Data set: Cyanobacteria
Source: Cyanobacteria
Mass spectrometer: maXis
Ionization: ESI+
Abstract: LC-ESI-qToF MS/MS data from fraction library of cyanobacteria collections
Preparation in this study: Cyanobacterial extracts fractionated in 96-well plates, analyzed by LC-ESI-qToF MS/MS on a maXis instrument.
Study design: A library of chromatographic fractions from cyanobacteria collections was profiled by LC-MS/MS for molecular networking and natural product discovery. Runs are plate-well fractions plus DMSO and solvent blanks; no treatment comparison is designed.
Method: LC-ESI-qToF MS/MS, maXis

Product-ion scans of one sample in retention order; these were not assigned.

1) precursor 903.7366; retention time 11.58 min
25-100%: 226.948 498.898 503.240 538.257 625.264 634.872
5-25%: 362.921 537.253 565.247 566.253 566.889 606.245 702.852 770.851

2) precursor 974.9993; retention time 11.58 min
25-100%: 226.950 362.922 702.856 972.612
5-25%: 158.961 430.910 566.882 606.240 607.259 608.250 770.858 838.837 885.555 887.541

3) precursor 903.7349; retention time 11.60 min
25-100%: 227.002 363.009 538.380 565.372 625.407 635.024
5-25%: 431.016 503.359 567.019 581.408 626.414 703.023 885.767 901.793

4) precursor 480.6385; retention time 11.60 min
25-100%: 140.992 159.003 201.150 256.319 274.173 281.341 307.265 353.901 426.525 433.471 475.046 479.089

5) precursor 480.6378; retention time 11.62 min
25-100%: 135.080 159.000 211.128 227.008 242.996 244.003 299.375 332.386 343.203 363.260 375.435 440.486 477.439 478.880

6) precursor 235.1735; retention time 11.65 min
25-100%: 122.084 135.088 137.121 160.174 177.202 179.139 188.185 206.146 207.153 225.175 232.055 233.187

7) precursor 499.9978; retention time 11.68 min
25-100%: 227.052 363.091
5-25%: 69.020 91.020 159.031 160.036 213.883 231.035 295.074 455.155 496.731 496.791 497.051 497.796

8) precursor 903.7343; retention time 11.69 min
25-100%: 227.054 363.089 503.475 521.486 537.494 538.499 565.502 625.548 626.551 703.179
5-25%: 539.503 566.504 581.539 607.529

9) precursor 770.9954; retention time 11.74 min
25-100%: 227.000 363.010 499.016
5-25%: 149.867 159.000 195.054 283.187 320.976 431.012 501.037 567.021 568.012 635.031 636.039

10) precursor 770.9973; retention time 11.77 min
25-100%: 158.998 227.002 499.012 567.012
5-25%: 158.935 164.161 251.222 295.009 363.007 363.062 431.010 500.014 504.216 635.026

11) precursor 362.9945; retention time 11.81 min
25-100%: 158.962 226.951
5-25%: 159.970 162.999 175.814 188.903 227.949 233.162 282.858 283.903 303.159 361.147 361.237 361.268

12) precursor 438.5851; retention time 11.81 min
25-100%: 140.051 218.774 242.283 254.291 301.100 371.197 372.156 372.971

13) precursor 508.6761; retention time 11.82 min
25-100%: 113.130 174.944 226.950 308.907 371.163 376.384 396.899 399.815 413.257 442.121 474.470 490.552 498.888 506.561

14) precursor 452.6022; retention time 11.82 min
25-100%: 178.984 199.072 200.952 240.229 242.278 242.306 252.273 296.114 298.313 348.228 382.906 385.231 400.751 415.343

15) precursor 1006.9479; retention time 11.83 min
25-100%: 226.950 362.930
5-25%: 143.957 294.945 347.274 356.150 430.913 454.989 488.819 566.890 634.863 752.203 770.856 1003.720

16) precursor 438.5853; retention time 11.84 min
25-100%: 105.139 225.885 242.300 273.196 274.223 284.351 301.245 371.243 436.325

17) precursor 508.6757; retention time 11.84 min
25-100%: 172.989 227.006 254.308 262.924 268.334 322.369 372.246 434.397 439.077 439.241 440.244 468.356 469.442 485.920

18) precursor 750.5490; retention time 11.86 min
25-100%: 227.054 709.704 710.706 711.706 712.709
5-25%: 159.037 364.102 665.720 679.603 695.669 696.685 711.456 747.911 747.954

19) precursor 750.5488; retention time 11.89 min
25-100%: 709.543 710.551 711.541
5-25%: 159.001 200.998 227.000 235.180 655.507 694.490 695.519 709.652 712.544 747.038 748.016

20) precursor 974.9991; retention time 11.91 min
25-100%: 226.950 362.925 608.274 634.874 838.835
5-25%: 91.911 310.150 430.917 566.894 702.863 770.857 872.837 885.567 972.607

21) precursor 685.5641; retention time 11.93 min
25-100%: 200.952 214.115 226.948 252.874 265.961 362.927 448.892 449.900 516.487 520.575 544.840 567.897 637.043 683.594

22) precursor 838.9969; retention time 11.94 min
25-100%: 226.950 362.925 566.888
5-25%: 158.962 298.908 305.210 430.912 498.897 567.907 581.480 634.868 702.862 770.853 835.663

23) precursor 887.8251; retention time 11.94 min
25-100%: 158.958 226.950 253.004 362.942 537.234 559.236 591.250 592.267 608.263 609.268 634.960 775.535 776.542 817.226

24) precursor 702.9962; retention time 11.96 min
25-100%: 158.961 226.950 362.927 430.911 498.896
5-25%: 294.941 428.938 431.914 495.260 551.329 566.887 567.884 663.456 701.410

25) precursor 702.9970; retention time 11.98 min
25-100%: 158.962 226.950 430.912 495.264 663.449 701.406
5-25%: 227.954 362.923 439.198 498.900 551.319 566.891 685.439 700.535

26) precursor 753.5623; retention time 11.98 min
25-100%: 685.436 686.444 709.378 710.384 711.378 712.385
5-25%: 158.965 226.947 362.932 610.060 634.881 653.307 687.445 749.490

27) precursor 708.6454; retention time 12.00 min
25-100%: 439.204 495.269 496.271 551.329 552.333 663.455 664.462
5-25%: 383.144 440.207 553.331 607.393 608.389 665.462 705.474

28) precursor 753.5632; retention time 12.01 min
25-100%: 685.437 686.440 711.382
5-25%: 226.954 388.861 393.771 495.273 687.452 687.735 709.389 710.386 712.378 751.490
0-5%: 713.387

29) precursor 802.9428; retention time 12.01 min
25-100%: 146.117 226.950 430.914
5-25%: 136.111 137.115 158.967 227.962 294.942 362.929 474.320 498.898 566.885 770.845 799.474

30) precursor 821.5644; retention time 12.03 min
25-100%: 685.433 686.435
5-25%: 161.107 224.078 226.952 227.959 362.923 393.274 430.916 498.905 559.643 658.643 688.444 754.431

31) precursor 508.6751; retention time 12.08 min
25-100%: 158.966 215.824 226.250 226.944 235.122 254.248 254.281 256.260 256.305 372.162 388.740 441.306 450.801 465.527

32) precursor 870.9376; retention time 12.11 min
25-100%: 226.947
5-25%: 158.961 200.951 206.107 213.135 294.937 362.922 385.828 389.197 430.903 498.903 566.886 702.848 867.537

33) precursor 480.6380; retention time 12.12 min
25-100%: 98.095 143.953 158.098 158.967 226.253 242.927 256.260 256.301 282.829 343.134 381.285 415.097 464.511 478.381

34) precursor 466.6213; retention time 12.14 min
25-100%: 105.949 135.052 156.986 158.972 219.102 226.951 265.952 326.159 360.990 362.918 397.167 431.925 464.198 464.519

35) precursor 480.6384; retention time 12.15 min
25-100%: 187.089 202.057 216.936 226.954 228.245 240.266 242.291 254.019 268.301 269.302 352.125 442.319 477.385 478.290

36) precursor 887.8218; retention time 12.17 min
25-100%: 158.963 226.951 591.260 592.265 607.253 608.257 776.540 869.563 870.567 871.559 885.558
5-25%: 547.238 606.260 775.536

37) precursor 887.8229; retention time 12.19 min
25-100%: 226.951 430.908 531.235 591.257 592.264 607.255 608.260 869.552 870.554 885.550
5-25%: 158.961 548.237 609.261 776.533

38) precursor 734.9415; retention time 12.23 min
25-100%: 227.003 363.006 431.012
5-25%: 158.998 175.048 271.957 294.993 312.001 394.975 442.909 499.014 533.003 582.493 637.030

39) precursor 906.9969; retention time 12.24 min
25-100%: 227.000 567.028 625.406 703.028 771.027 903.771 904.775
5-25%: 363.008 431.015 499.014 537.368 538.379 539.385 635.025

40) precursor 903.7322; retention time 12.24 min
25-100%: 227.000 431.012 625.409 771.014
5-25%: 158.997 295.006 363.009 537.369 538.379 565.371 566.379 607.390 626.414 635.027

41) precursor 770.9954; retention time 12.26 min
25-100%: 226.950 498.900 566.889
5-25%: 109.083 158.962 227.952 362.923 430.911 431.914 500.903 634.880 641.286 702.870 768.811

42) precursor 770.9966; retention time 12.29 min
25-100%: 226.949 498.901 566.885
5-25%: 90.983 122.957 158.963 311.293 362.925 430.912 495.293 545.430 634.884 667.980 702.868

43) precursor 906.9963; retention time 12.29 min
25-100%: 158.961 226.949 362.923 430.910 538.252 581.267 625.266 634.870 702.861 770.842 903.562 904.561
5-25%: 565.238 566.890

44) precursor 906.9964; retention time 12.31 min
25-100%: 227.003 363.006 499.012 635.018 703.021 771.030 904.767
5-25%: 431.013 538.376 607.381 608.398 625.400 626.411 903.774

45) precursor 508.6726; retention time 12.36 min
25-100%: 205.019 206.949 226.956 242.284 256.269 284.299 306.945 369.081 428.470 464.515 475.287 492.549 506.322 506.544

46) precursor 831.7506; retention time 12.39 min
25-100%: 158.969 226.951 362.922 430.917 444.319 634.878 668.453 719.476 721.489
5-25%: 287.039 291.069 449.924 645.408 703.557

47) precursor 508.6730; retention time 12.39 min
25-100%: 226.953 240.267 242.292 256.262 270.280 284.287 372.166 411.065 439.147 482.500 506.507 506.549
5-25%: 283.101 432.932

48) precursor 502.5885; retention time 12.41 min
25-100%: 226.950 227.953 228.947 431.930 500.529
5-25%: 184.882 229.009 253.889 256.260 320.872 345.184 363.928 423.759 436.342

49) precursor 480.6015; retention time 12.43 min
25-100%: 228.229 242.300 256.264 264.131 382.156
5-25%: 158.970 166.918 167.147 257.266 286.128 286.313 324.321 324.963 414.983

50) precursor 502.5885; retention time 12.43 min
25-100%: 158.965 159.970 184.881 185.890 214.999 226.952 227.957 298.978 363.914 366.211 389.835 417.192 500.256 500.571

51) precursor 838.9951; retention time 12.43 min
25-100%: 158.963 226.950 634.875 702.869
5-25%: 70.962 294.943 362.923 430.912 498.899 566.890 666.841 703.867 770.844 835.615

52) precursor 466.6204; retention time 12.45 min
25-100%: 90.975 146.979 175.883 226.951 228.948 242.246 272.923 295.946 297.331 327.893 332.119 362.931 385.184 463.314

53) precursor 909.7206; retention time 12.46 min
25-100%: 226.949 634.874 770.851
5-25%: 294.940 362.925 430.914 498.902 537.227 555.229 566.887 581.216 631.249 632.250 702.860

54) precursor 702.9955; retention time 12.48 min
25-100%: 158.962 226.951 362.923 430.914 566.892 634.874
5-25%: 228.876 294.939 432.918 437.281 494.589 498.906 636.901 701.399

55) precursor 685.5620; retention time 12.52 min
25-100%: 685.565
5-25%: 158.991 226.991 540.649
0-5%: 70.881 223.135 293.201 341.081 379.985 439.838 488.905 556.954 627.749 668.694
